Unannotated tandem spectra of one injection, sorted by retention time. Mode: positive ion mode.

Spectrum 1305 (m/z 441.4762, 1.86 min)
++++ 70-100%: m/z 230.2475
+++ 30-70%: m/z 212.2403, 256.2599, 400.0340
++ 10-30%: m/z 212.2485, 228.2284, 338.3100, 423.1900

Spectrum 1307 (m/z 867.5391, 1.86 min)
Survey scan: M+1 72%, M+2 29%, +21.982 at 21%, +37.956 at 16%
++++ 70-100%: m/z 782.5731, 782.6046
+++ 30-70%: m/z 809.5765
++ 10-30%: m/z 577.5005, 723.4817

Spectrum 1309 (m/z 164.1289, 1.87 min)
++++ 70-100%: m/z 146.0630, 146.0783

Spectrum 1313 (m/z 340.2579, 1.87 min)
++++ 70-100%: m/z 322.2581
+++ 30-70%: m/z 114.0926, 209.1604, 226.1930, 227.1683, 340.2540
++ 10-30%: m/z 56.0550, 57.0664, 70.0704, 85.0262, 136.0493, 209.1726, 227.1810, 322.2303

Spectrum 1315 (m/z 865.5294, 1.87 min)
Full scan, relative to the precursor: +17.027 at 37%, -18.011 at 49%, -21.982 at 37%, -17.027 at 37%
++++ 70-100%: m/z 780.5347, 780.5582, 865.5322
+++ 30-70%: m/z 780.6053
++ 10-30%: m/z 780.4915

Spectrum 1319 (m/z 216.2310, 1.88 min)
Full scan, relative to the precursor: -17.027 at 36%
++++ 70-100%: m/z 58.0654
+++ 30-70%: m/z 55.0527, 76.0715, 102.0839, 156.0652, 198.0767

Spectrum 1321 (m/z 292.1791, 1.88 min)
++++ 70-100%: m/z 160.1147
+++ 30-70%: m/z 160.0987
++ 10-30%: m/z 106.0647, 145.0864, 244.2501, 244.2655, 292.1788

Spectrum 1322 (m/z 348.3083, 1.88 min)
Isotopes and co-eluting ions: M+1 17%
++++ 70-100%: m/z 256.2600, 348.3133
+++ 30-70%: m/z 330.3043

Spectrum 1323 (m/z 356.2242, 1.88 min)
++++ 70-100%: m/z 262.0193
+++ 30-70%: m/z 261.0239
++ 10-30%: m/z 109.0317, 152.9943, 153.9989, 182.0625, 188.0244, 197.0595, 198.0649, 258.1057, 274.0832, 274.0995, 275.1054
+ 0-10%: m/z 73.0455, 89.0613, 110.0317, 116.0522, 141.0676, 142.0775, 154.0721, 170.0730, 181.0609, 182.0720, 199.0173, 199.0668, 203.0799, 231.0736, 248.0620, 256.0801, 256.1026, 257.0975, 257.1111, 272.0653, 272.0861, 273.0814, 338.3076

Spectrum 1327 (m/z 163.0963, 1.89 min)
++++ 70-100%: m/z 45.0322

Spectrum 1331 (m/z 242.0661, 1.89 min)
++++ 70-100%: m/z 57.0685, 86.0960
+++ 30-70%: m/z 46.0621, 69.0660, 84.0456, 88.0748

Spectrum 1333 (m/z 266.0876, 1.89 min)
++++ 70-100%: m/z 136.0674
+++ 30-70%: m/z 136.0576
++ 10-30%: m/z 59.0515, 87.0452, 101.0826, 120.0801, 164.1190, 234.1191

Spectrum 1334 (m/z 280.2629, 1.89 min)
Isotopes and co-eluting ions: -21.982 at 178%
++++ 70-100%: m/z 149.0177, 150.0281
+++ 30-70%: m/z 55.0496, 57.0675, 67.0535, 79.0553, 81.0695, 82.0607, 97.0948, 109.1037, 133.1005, 202.0481, 202.0601

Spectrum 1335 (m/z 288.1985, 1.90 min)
++++ 70-100%: m/z 95.0879

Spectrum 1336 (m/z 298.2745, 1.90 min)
++++ 70-100%: m/z 136.0609
+ 0-10%: m/z 61.0090, 75.0249, 97.0298, 119.0338

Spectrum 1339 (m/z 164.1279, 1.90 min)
++++ 70-100%: m/z 84.0856
+++ 30-70%: m/z 102.0967, 119.0230, 119.0675, 128.1063, 136.0691, 146.0801, 149.0726

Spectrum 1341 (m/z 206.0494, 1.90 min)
++++ 70-100%: m/z 58.9932
+++ 30-70%: m/z 83.0630, 86.9941, 100.0258
++ 10-30%: m/z 42.0333, 119.0230, 136.0428, 143.0205, 160.0402

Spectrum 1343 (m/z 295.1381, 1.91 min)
++++ 70-100%: m/z 163.1017
++ 10-30%: m/z 93.0679, 122.0670, 136.0576, 147.1146, 200.2007

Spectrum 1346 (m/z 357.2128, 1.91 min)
++++ 70-100%: m/z 263.0236
+++ 30-70%: m/z 198.0492, 198.0651
++ 10-30%: m/z 70.0598, 89.0547, 154.9928, 155.0033, 169.0613, 169.1307, 181.0686, 182.0172, 182.0381, 197.0518, 208.0322, 220.0704, 243.0943, 254.1971, 261.0173, 262.0218, 262.0400, 274.0997, 275.0941, 275.1104, 283.1086, 284.2399, 285.0982, 286.0837, 339.3400

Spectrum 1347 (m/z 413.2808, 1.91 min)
++++ 70-100%: m/z 310.2760
+++ 30-70%: m/z 206.0022, 252.2718, 256.2670, 310.2488
++ 10-30%: m/z 81.0632, 85.0988, 152.0625, 170.0750, 228.2309, 230.2393, 293.2224, 367.0671

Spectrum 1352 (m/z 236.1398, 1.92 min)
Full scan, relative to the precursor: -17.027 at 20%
++++ 70-100%: m/z 236.1379
+++ 30-70%: m/z 56.0487, 98.9814, 104.0239, 194.1215, 208.1394, 218.1337

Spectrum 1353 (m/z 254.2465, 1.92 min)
++++ 70-100%: m/z 59.0460

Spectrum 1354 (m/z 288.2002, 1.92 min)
++++ 70-100%: m/z 116.0689
+++ 30-70%: m/z 83.0809, 88.0747

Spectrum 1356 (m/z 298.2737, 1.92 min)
++++ 70-100%: m/z 136.0607
+ 0-10%: m/z 61.0100, 75.0272, 97.0241

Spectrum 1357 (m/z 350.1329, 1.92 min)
++++ 70-100%: m/z 218.0901
+++ 30-70%: m/z 244.2216
++ 10-30%: m/z 96.0549, 136.0739, 288.2504
+ 0-10%: m/z 89.0613, 115.0311, 146.1089, 146.1242, 173.0603, 200.0872, 200.2045, 277.1089, 296.1023

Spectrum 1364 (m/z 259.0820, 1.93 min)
++++ 70-100%: m/z 44.0475, 188.0803
+++ 30-70%: m/z 72.0879, 85.0236, 95.0426, 107.0787, 111.0363, 127.0650, 129.0511, 213.0929, 214.0499, 216.0653, 231.0864, 241.2659

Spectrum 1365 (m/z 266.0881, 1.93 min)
++++ 70-100%: m/z 136.0624
+++ 30-70%: m/z 119.0873, 120.0785, 120.0877, 131.0317
++ 10-30%: m/z 59.0514, 59.0601, 234.1189

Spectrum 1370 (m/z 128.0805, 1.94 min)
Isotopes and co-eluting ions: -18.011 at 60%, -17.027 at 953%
++++ 70-100%: m/z 57.0494
+++ 30-70%: m/z 44.0522, 69.0426, 69.0496, 96.0536

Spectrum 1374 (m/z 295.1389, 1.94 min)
++++ 70-100%: m/z 163.0981
++ 10-30%: m/z 136.0592, 229.1105, 277.1184, 295.1409

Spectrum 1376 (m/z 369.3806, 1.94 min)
++++ 70-100%: m/z 162.0392
+++ 30-70%: m/z 90.0534, 114.0371, 116.0250, 116.0387, 160.0384, 161.0479, 219.0583, 219.0750
++ 10-30%: m/z 69.0426, 70.0622, 89.0242, 90.0601, 91.0523, 92.0594, 98.0554, 115.0357, 116.0735, 160.0526, 173.0438, 174.0323, 177.0802, 200.0516, 202.0261, 202.0520, 203.0340, 203.0720, 204.0283, 217.0601, 218.0632, 220.0370, 222.0426, 236.0495, 252.0441, 327.0690, 337.1173

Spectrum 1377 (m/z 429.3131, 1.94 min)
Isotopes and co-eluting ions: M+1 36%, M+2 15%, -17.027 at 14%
++++ 70-100%: m/z 326.2893, 326.3172
++ 10-30%: m/z 221.9693, 412.2854, 412.3054

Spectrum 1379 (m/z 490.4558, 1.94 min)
++++ 70-100%: m/z 351.3228
+++ 30-70%: m/z 140.1479, 351.3070, 377.3362, 417.3770

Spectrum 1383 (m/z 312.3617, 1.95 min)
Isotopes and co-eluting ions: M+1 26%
++++ 70-100%: m/z 44.0466, 58.0611, 62.0617, 149.1172

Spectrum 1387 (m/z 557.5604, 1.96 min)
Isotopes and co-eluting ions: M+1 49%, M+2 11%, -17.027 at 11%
++++ 70-100%: m/z 256.2647
+++ 30-70%: m/z 284.2967, 312.3288
++ 10-30%: m/z 89.0547, 133.0778, 133.0875, 134.0831, 239.1470, 256.2422, 266.1687, 371.2221

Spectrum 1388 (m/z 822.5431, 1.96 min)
++++ 70-100%: m/z 822.5515
+++ 30-70%: m/z 184.0742
++ 10-30%: m/z 763.4692, 763.4926
+ 0-10%: m/z 71.0714, 162.9420, 185.0842, 681.5598, 763.3916, 763.5197

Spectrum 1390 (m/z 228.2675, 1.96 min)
++++ 70-100%: m/z 69.0717, 81.0694
+++ 30-70%: m/z 55.0568, 83.0834, 109.0992, 117.0535, 144.0709

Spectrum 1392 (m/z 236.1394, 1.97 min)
++++ 70-100%: m/z 236.1422
+++ 30-70%: m/z 114.1271, 115.1291, 180.1110, 194.1293, 208.1414, 218.1171

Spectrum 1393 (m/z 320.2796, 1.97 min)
++++ 70-100%: m/z 228.2243, 228.2477
+++ 30-70%: m/z 88.0774, 102.0924

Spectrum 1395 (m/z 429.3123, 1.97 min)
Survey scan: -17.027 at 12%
++++ 70-100%: m/z 326.3170, 429.3175
+++ 30-70%: m/z 268.3072, 326.2789, 412.2680
++ 10-30%: m/z 256.2510, 268.2888, 309.2667, 341.0139

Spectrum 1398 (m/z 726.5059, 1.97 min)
++++ 70-100%: m/z 726.5128
+++ 30-70%: m/z 184.0779, 667.3960, 667.4614, 667.5013
++ 10-30%: m/z 287.2326, 363.2698, 363.2965, 364.2534, 667.4142, 667.5376, 706.5173, 706.5435

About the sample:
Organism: Homo sapiens
Acquired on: ABI Sciex 6600 TripleTOF
Strain: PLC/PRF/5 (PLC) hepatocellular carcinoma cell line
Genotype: circLARP2 knockout
Material: Cultured cells
Run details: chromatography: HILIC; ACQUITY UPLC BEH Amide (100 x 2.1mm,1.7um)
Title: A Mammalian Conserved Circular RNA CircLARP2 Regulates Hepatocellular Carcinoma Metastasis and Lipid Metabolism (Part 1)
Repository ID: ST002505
